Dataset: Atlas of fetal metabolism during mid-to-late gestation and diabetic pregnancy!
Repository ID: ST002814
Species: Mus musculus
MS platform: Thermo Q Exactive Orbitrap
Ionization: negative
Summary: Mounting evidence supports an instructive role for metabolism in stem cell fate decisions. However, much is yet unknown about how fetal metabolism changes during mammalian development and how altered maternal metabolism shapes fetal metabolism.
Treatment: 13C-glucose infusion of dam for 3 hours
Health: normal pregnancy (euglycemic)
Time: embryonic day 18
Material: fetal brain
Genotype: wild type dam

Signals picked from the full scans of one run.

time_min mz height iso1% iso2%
13.04 347.2142 7.3e4 - -
13.04 271.0801 7.3e4 - -
13.04 384.1904 6.9e4 17 -
13.04 279.0673 6.7e4 - -
13.04 213.0828 5.4e4 - -
13.04 257.0855 4.6e4 - -
13.04 362.1461 3.6e4 - -
13.04 391.1779 3.4e4 - -
13.04 211.0586 2.4e4 - -
13.04 156.0762 2.2e4 - -
13.04 337.0258 1.6e4 - -
13.04 467.1729 1.5e4 - -
13.04 369.1838 1.4e4 - -
13.04 445.1908 1.4e4 - -
13.04 293.0495 1.3e4 - -
13.04 521.3248 1.3e4 - -
13.04 315.0309 1.3e4 - -
13.04 391.1654 1.3e4 - -
13.04 222.0831 1.2e4 - -
13.04 251.0514 1.2e4 - -
13.04 475.1605 1.1e4 - -
13.04 407.0467 1.1e4 - -
13.04 240.1421 1.1e4 - -
13.04 341.0415 1.1e4 - -
13.04 94.9687 9.4e3 - -
13.04 166.0596 8.7e3 - -
13.09 301.0492 5.9e4 - -
13.09 229.0604 5.2e4 - -
13.09 178.0581 5.2e4 - -
13.09 154.9456 4.7e4 - -
13.09 253.0753 4.3e4 - -
13.09 174.1003 4.1e4 - -
13.09 173.9559 3.9e4 - -
13.09 315.0434 3.8e4 - -
13.09 295.0320 2.9e4 - -
13.09 174.9531 2.7e4 - -
13.09 319.0471 2.2e4 - -
13.09 251.0928 1.8e4 - -
13.09 335.0246 1.7e4 - -
13.09 173.1091 1.4e4 - -
13.09 328.0567 1.4e4 - -
13.09 262.0761 9.4e3 - -
13.09 331.0084 9.3e3 - -
13.14 295.0410 1.4e4 - -
13.14 184.9893 1.3e4 - -
13.14 235.1801 9.4e3 - -
13.14 406.1719 9.1e3 - -
13.20 232.9232 3.1e4 - -
13.20 317.8723 1.9e4 - -
13.20 178.9016 1.8e4 - -
13.20 400.9953 9.9e3 - -
13.31 182.9467 2.4e4 - -
13.31 182.9962 2.0e4 - -
13.31 153.0652 1.6e4 - -
13.31 166.0599 8.8e3 - -
13.38 180.9507 1.7e4 - -
13.43 158.9423 6.0e4 - -
13.43 308.0561 4.1e4 - -
13.43 136.9479 3.1e4 - -
13.43 198.9530 2.4e4 - -
13.43 152.9253 2.0e4 - -
13.43 174.9164 1.2e4 - -
13.49 449.1027 1.5e5 26 18
13.49 224.0475 3.2e4 - -
13.49 471.0848 3.0e4 - -
13.49 192.9180 2.4e4 - -
13.49 307.9938 1.4e4 - -
13.49 493.0670 1.0e4 - -
13.49 240.8883 9.2e3 - -
13.55 242.9125 1.1e4 - -
13.55 315.0644 1.0e4 - -
13.60 118.9498 4.9e4 - -
13.60 209.1003 4.9e4 - -
13.60 136.9604 3.1e4 - -
13.60 182.9414 1.8e4 - -
13.60 307.0787 1.6e4 - -
13.60 249.0933 1.4e4 - -
13.60 293.0831 1.0e4 - -
13.66 182.8961 4.6e4 - -
13.66 286.0119 2.5e4 - -
13.72 216.9269 1.4e4 - -
13.72 123.9447 1.0e4 - -
13.72 260.8910 9.4e3 - -
13.78 182.9593 1.3e5 - -
13.78 182.9553 5.6e4 - -
13.78 184.9509 1.7e4 - -
13.78 220.9348 1.5e4 - -
13.78 167.9426 9.7e3 - -
13.78 238.9091 9.7e3 - -
13.84 94.9914 1.9e5 - -
13.84 298.9119 1.3e4 - -
13.89 260.8724 1.8e5 - -
13.89 118.9406 1.0e5 - -
13.89 282.8543 6.7e4 - -
13.89 300.8522 2.6e4 - -
13.89 322.8466 2.2e4 - -
13.89 358.8487 2.1e4 - -
13.89 471.9594 1.9e4 - -
13.89 138.9306 1.7e4 - -
13.89 240.8946 1.5e4 - -
13.89 380.8304 1.4e4 - -
13.89 340.8448 1.4e4 - -
13.89 240.8693 1.3e4 - -
13.89 276.8461 1.3e4 - -
13.89 83.9925 1.1e4 - -
13.89 208.9333 1.1e4 - -
13.89 298.8281 1.1e4 - -
13.89 388.8184 1.1e4 - -
13.89 237.8698 1.0e4 - -
13.89 96.9832 9.5e3 - -
13.95 184.9364 2.2e4 - -
13.95 139.0053 2.1e4 - -
13.95 280.8591 2.0e4 - -
13.95 278.8704 1.4e4 - -
13.95 378.8414 1.3e4 - -
13.95 146.9192 1.2e4 - -
13.95 238.8689 1.1e4 - -
13.95 316.8297 1.0e4 - -
13.95 402.8124 8.8e3 - -
14.02 273.8899 9.0e3 - -
14.07 182.9373 3.8e4 - -
14.07 196.9271 1.4e4 - -
14.07 236.9201 9.1e3 - -
14.13 164.0336 8.7e3 - -
14.25 358.8361 2.9e4 - -
14.25 407.8998 1.1e4 - -
14.31 158.9237 1.6e5 - -
14.31 340.8380 1.4e5 - -
14.31 362.8203 4.4e4 - -
14.31 178.9137 3.7e4 - -
14.31 174.9453 2.8e4 - -
14.31 380.8179 2.3e4 - -
14.31 384.8021 1.7e4 - -
14.31 438.8150 1.5e4 - -
14.31 360.8246 1.4e4 - -
14.31 186.9027 1.4e4 - -
14.31 297.1516 1.4e4 - -
14.31 320.8604 1.3e4 - -
14.31 551.9258 1.3e4 - -
14.31 529.9417 1.1e4 - -
14.31 460.7975 1.0e4 - -
14.31 218.8969 9.9e3 - -
14.31 356.8026 9.4e3 - -
14.37 229.8879 1.2e4 - -
14.37 438.8018 1.0e4 - -
14.37 99.0067 1.0e4 - -
14.43 194.9387 1.6e4 - -
14.43 166.0598 8.9e3 - -
14.48 182.9783 2.2e4 - -
14.48 282.9050 1.1e4 - -
14.48 330.0075 8.9e3 - -
14.54 182.9807 1.9e4 - -
14.54 284.0472 1.0e4 - -
14.54 416.8324 1.0e4 - -
14.61 182.8981 2.7e4 - -
14.61 215.0458 1.6e4 - -
14.61 258.8904 1.5e4 - -
14.61 156.9380 1.1e4 - -
14.66 76.9897 1.2e4 - -
14.66 253.0851 1.0e4 - -
14.72 176.9404 4.2e4 - -
14.84 184.9506 1.7e4 - -
14.84 330.9119 1.1e4 - -
14.84 100.0023 9.0e3 - -
14.90 398.8222 7.3e4 - -
14.90 182.9546 5.8e4 - -
14.90 182.9299 3.3e4 - -
14.90 209.8916 3.2e4 - -
14.90 420.8042 1.6e4 - -
14.90 198.9072 1.5e4 - -
14.90 438.8014 1.1e4 - -
14.90 125.0227 9.0e3 - -
15.07 140.9638 1.2e5 - -
15.13 99.0070 8.8e3 - -
15.20 172.9750 1.7e4 - -
15.31 268.0699 3.4e4 - -
15.31 188.9529 1.6e4 - -
15.31 79.9554 1.4e4 - -
15.31 234.9248 1.3e4 - -
15.31 254.2476 8.8e3 - -
15.37 250.0354 7.9e4 - -
15.42 74.9922 6.1e4 - -
15.42 182.9370 3.6e4 - -
15.42 123.9447 2.2e4 - -
15.42 184.9516 1.7e4 - -
15.42 150.9364 8.8e3 - -
15.49 206.0452 9.1e4 - -
15.49 235.9521 2.2e4 - -
15.49 305.9928 1.4e4 - -
15.54 183.0307 1.7e4 - -
15.54 152.9695 1.0e4 - -
15.54 478.7883 1.0e4 - -
15.54 166.0596 9.1e3 - -
15.60 132.9826 2.2e4 - -
15.72 148.9601 2.5e4 - -
15.72 174.9728 8.9e3 - -
15.84 406.9003 5.1e4 - -
15.95 184.9888 1.6e4 - -
16.01 182.9557 5.1e4 - -
16.01 182.9296 3.3e4 - -
16.07 314.8845 5.6e4 - -
16.07 182.9342 4.3e4 - -
16.07 182.9948 2.0e4 - -
16.13 184.9362 2.0e4 - -
16.19 430.8706 9.3e3 - -
16.25 290.0156 1.8e4 - -
16.25 166.0600 9.5e3 - -
16.25 232.9357 9.4e3 - -
16.30 330.9204 1.1e4 - -
16.36 182.8968 4.7e4 - -
16.36 152.9818 2.5e4 - -
16.36 251.9459 1.9e4 - -
16.36 184.8927 1.5e4 - -
16.36 172.9157 1.2e4 - -
16.36 377.1402 1.0e4 - -
16.42 156.9471 1.4e4 - -
16.48 328.9234 1.2e5 - -
16.48 182.9356 4.6e4 - -
16.48 414.8429 1.5e4 - -
16.48 238.9472 1.4e4 - -
16.48 266.0093 1.0e4 - -
16.48 166.0600 9.8e3 - -
16.48 75.9930 9.2e3 - -
16.53 392.8614 1.5e4 - -
16.53 312.9089 1.0e4 - -
16.59 154.9580 4.1e4 - -
16.59 184.9508 1.7e4 - -
16.59 214.9322 1.5e4 - -
16.59 447.9937 1.1e4 - -
16.59 216.9142 1.1e4 - -
16.59 356.8655 1.0e4 - -
16.65 182.9543 5.2e4 - -
16.65 158.9743 2.5e4 - -
16.65 292.9150 1.3e4 - -
16.71 250.9464 1.8e5 - -
16.71 182.8982 3.3e4 - -
16.71 168.9595 2.7e4 - -
16.71 154.9705 2.6e4 - -
16.71 372.8744 1.5e4 - -
16.71 240.0210 9.5e3 - -
16.71 272.9155 9.2e3 - -
16.76 329.9228 2.0e4 - -
16.76 212.9489 1.8e4 - -
16.76 142.9614 1.8e4 - -
16.76 182.9434 1.7e4 - -
16.76 256.8892 1.3e4 - -
16.76 198.9480 1.2e4 - -
16.82 141.9647 1.6e4 - -
16.82 232.9482 1.6e4 - -
16.82 118.0073 1.4e4 - -
16.82 315.8838 1.3e4 - -
16.82 270.8917 1.0e4 - -
16.82 190.9172 1.0e4 - -
16.87 156.9414 1.4e5 - -
16.87 254.9178 1.2e5 - -
16.87 183.0290 4.6e4 - -
16.87 354.8768 3.8e4 - -
16.87 336.8663 2.0e4 - -
16.87 182.9463 1.8e4 - -
16.87 256.9147 1.1e4 - -
16.87 328.8859 1.1e4 - -
16.87 196.9397 8.7e3 - -
16.93 172.9687 1.7e5 - -
16.93 252.9424 2.0e4 - -
16.99 288.0690 1.4e4 - -
16.99 165.9416 1.4e4 - -
16.99 173.9684 9.0e3 - -
16.99 248.0787 8.7e3 - -
17.04 184.9364 1.6e4 - -
17.04 238.8902 1.3e4 - -
17.11 280.9041 2.2e4 - -
17.11 254.9298 1.8e4 - -
17.11 234.9312 1.6e4 - -
17.11 276.9249 1.3e4 - -
17.17 156.9067 2.1e4 - -
17.17 255.9174 1.3e4 - -
17.17 299.8620 1.1e4 - -
17.17 334.0413 9.9e3 - -
17.22 192.9743 1.8e4 - -
17.22 123.9448 1.1e4 - -
17.28 194.9628 1.5e4 - -
17.34 320.8891 1.1e4 - -
17.39 194.9508 1.1e5 - -
17.39 184.9365 1.5e4 - -
17.46 276.9001 2.0e4 - -
17.46 224.9464 1.2e4 - -
17.51 180.9565 1.1e5 13 -
17.51 272.0175 3.0e4 - -
17.51 376.8594 2.9e4 - -
17.51 114.9499 2.0e4 - -
17.51 258.9467 1.5e4 - -
17.51 138.9812 1.1e4 - -
17.51 440.0047 8.7e3 - -
17.56 290.0279 4.6e4 - -
17.56 231.9137 8.9e3 - -
17.62 222.9136 1.0e5 - -
17.62 234.9434 4.7e4 - -
17.62 294.9101 3.9e4 - -
17.62 206.9359 1.7e4 - -
17.62 300.9031 1.7e4 - -
17.62 247.9108 1.6e4 - -
17.62 316.0432 1.4e4 - -
17.62 234.9558 9.7e3 - -
17.62 208.9522 9.2e3 - -
17.68 344.8513 1.1e4 - -
17.68 355.9993 1.1e4 - -
17.68 229.9495 9.7e3 - -
17.68 332.8718 9.1e3 - -
17.74 342.8712 2.0e4 - -
17.74 346.8753 1.2e4 - -
17.74 442.8283 1.0e4 - -
17.74 294.9223 9.7e3 - -
17.74 166.0601 9.4e3 - -
17.74 271.9068 9.0e3 - -
17.80 204.9117 9.0e4 - -
17.80 306.8959 2.7e4 - -
17.80 316.8917 2.1e4 - -
17.80 189.9570 1.7e4 - -
17.80 296.8809 1.5e4 - -
17.80 274.9242 9.9e3 - -
17.80 120.9948 9.1e3 - -
17.85 246.9286 1.1e5 14 18
17.85 224.9143 5.5e4 - -
17.85 426.8526 2.0e4 - -
17.85 260.9224 1.7e4 - -
17.85 382.8633 1.4e4 - -
17.85 200.9401 1.4e4 - -
17.85 298.9390 1.3e4 - -
17.85 109.0390 1.0e4 - -
17.85 209.0891 9.2e3 - -
17.91 200.9557 1.3e5 - -
17.91 312.0097 6.3e4 - -
17.91 328.8774 6.0e4 - -
17.91 182.9552 5.9e4 - -
17.91 377.9810 4.4e4 - -
17.91 262.9067 4.3e4 - -
17.91 264.9071 4.1e4 - -
17.91 300.9152 3.6e4 - -
17.91 288.8854 2.5e4 - -
17.91 182.9960 2.5e4 - -
17.91 448.8345 2.2e4 - -
17.91 417.9734 2.2e4 - -
17.91 288.8939 1.8e4 - -
17.91 286.9210 1.7e4 - -
17.91 106.0394 1.2e4 - -
17.91 386.8606 1.1e4 - -
17.91 240.9486 1.1e4 - -
17.91 280.8963 1.0e4 - -
17.97 266.9279 1.2e5 - -
17.97 310.8761 7.0e4 - -
17.97 312.9003 6.4e4 - -
17.97 394.8481 6.1e4 - -
17.97 350.8684 5.3e4 - -
17.97 352.8923 4.1e4 - -
17.97 434.8404 3.3e4 - -
17.97 370.8707 3.3e4 - -
17.97 378.8715 2.4e4 - -
17.97 388.8639 2.2e4 - -
17.97 330.8789 2.2e4 - -
17.97 239.9281 2.1e4 - -
17.97 338.8827 2.1e4 - -
17.97 483.9443 1.8e4 - -
17.97 318.8864 1.7e4 - -
17.97 460.8403 1.6e4 - -
17.97 238.9117 1.4e4 - -
17.97 454.8390 1.2e4 - -
17.97 295.9213 1.1e4 - -
18.02 372.8915 8.9e4 - -
18.02 332.8994 6.8e4 - -
18.02 344.8753 6.6e4 - -
18.02 303.9010 6.0e4 - -
18.02 438.8628 5.5e4 - -
18.02 250.9192 5.3e4 - -
18.02 306.9202 5.1e4 - -
18.02 311.8893 4.4e4 - -
18.02 418.8640 3.9e4 - -
18.02 500.8104 2.6e4 - -
18.02 436.8423 2.5e4 - -
18.02 313.9008 2.5e4 - -
18.02 283.9051 2.3e4 - -
18.02 292.9091 2.2e4 - -
18.02 371.8683 2.0e4 - -
18.02 412.8837 1.4e4 - -
18.02 398.8694 1.4e4 - -
18.08 336.8867 7.2e4 - -
18.08 397.8570 6.8e4 - -
18.08 291.8938 6.7e4 - -
18.08 364.8711 6.7e4 - -
18.08 409.8648 6.5e4 32 -
18.08 356.8831 6.5e4 - -
18.08 389.8686 6.3e4 - -
18.08 450.8393 5.6e4 - -
18.08 366.8832 4.9e4 - -
18.08 478.8550 3.9e4 - -
18.08 503.8208 3.8e4 - -
18.08 442.8499 3.5e4 - -
18.08 470.8344 3.1e4 - -
18.08 576.7986 2.5e4 - -
18.08 449.8415 2.3e4 - -
18.08 396.8592 2.2e4 - -
